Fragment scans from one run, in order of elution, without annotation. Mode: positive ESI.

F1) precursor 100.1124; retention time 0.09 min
53.0396,36 55.0548,1000 83.0828,811 100.1085,944

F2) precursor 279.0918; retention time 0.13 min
54.9856,26 98.9713,1000 149.0163,105 158.9881,324 159.0254,668 201.0368,147 219.0081,32 219.0437,147 219.0804,179

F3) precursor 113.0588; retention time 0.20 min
53.0011,56 56.0516,14 67.0508,40 69.0407,36 71.0106,243 85.0733,82 96.0785,30 113.0622,1000

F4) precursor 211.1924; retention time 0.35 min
88.1089,1000 127.0568,36 129.0466,225 150.0581,31 151.0891,32 169.0972,68 193.0779,30

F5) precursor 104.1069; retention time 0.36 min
56.0504,9 58.0655,286 59.0730,27 60.0811,415 104.1043,1000

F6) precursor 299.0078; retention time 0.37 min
104.9919,24 130.9360,45 135.0033,1000 186.9948,45 187.0019,22 217.0051,112 217.0495,28 217.0816,158 217.1001,27 217.1138,42 239.1184,33 243.0631,24 282.1686,36 299.0081,679

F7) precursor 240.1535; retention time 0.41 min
85.0393,87 127.0865,270 149.0206,67 152.0239,44 177.0496,57 180.0970,632 180.9800,43 198.0843,119 198.1248,52 205.1236,89 222.1220,79 223.1177,183 223.1502,101 240.1563,1000

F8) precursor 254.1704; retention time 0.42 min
59.0529,37 87.0463,38 115.0828,29 163.0752,37 175.0776,34 194.0848,31 194.1160,831 207.1534,42 219.0997,52 219.1341,88 236.1636,61 237.1201,51 237.1646,40 254.1723,1000

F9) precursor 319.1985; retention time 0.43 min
88.0727,29 88.1134,271 102.1307,23 128.9499,58 138.9156,36 184.9091,21 198.8983,54 208.1124,73 214.1292,33 214.9576,33 235.1215,23 263.0902,37 302.1556,66 319.1949,1000

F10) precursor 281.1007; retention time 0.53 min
69.0429,272 91.0530,424 98.9768,970 100.9742,282 100.9858,282 107.0836,290 119.0487,561 151.0306,460 158.9964,708 159.0340,720 160.0395,266 161.0308,1000 194.9169,294 220.9709,695

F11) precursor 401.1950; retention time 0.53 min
88.1146,419 105.0706,347 119.0850,470 194.9343,361 214.9655,474 280.9332,361 296.9521,631 296.9782,74 340.9631,557 341.0980,1000 341.1378,159

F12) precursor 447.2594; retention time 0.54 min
59.0625,1000 60.0670,244 60.0841,227 60.0908,80 105.0719,255 106.0718,272 135.0834,65 268.1205,61 282.1415,94 386.9550,74 388.1833,734 412.1957,304 430.1927,302

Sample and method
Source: Rattus norvegicus
Material: lipid standards
Method: RP LC-QTOF
Study: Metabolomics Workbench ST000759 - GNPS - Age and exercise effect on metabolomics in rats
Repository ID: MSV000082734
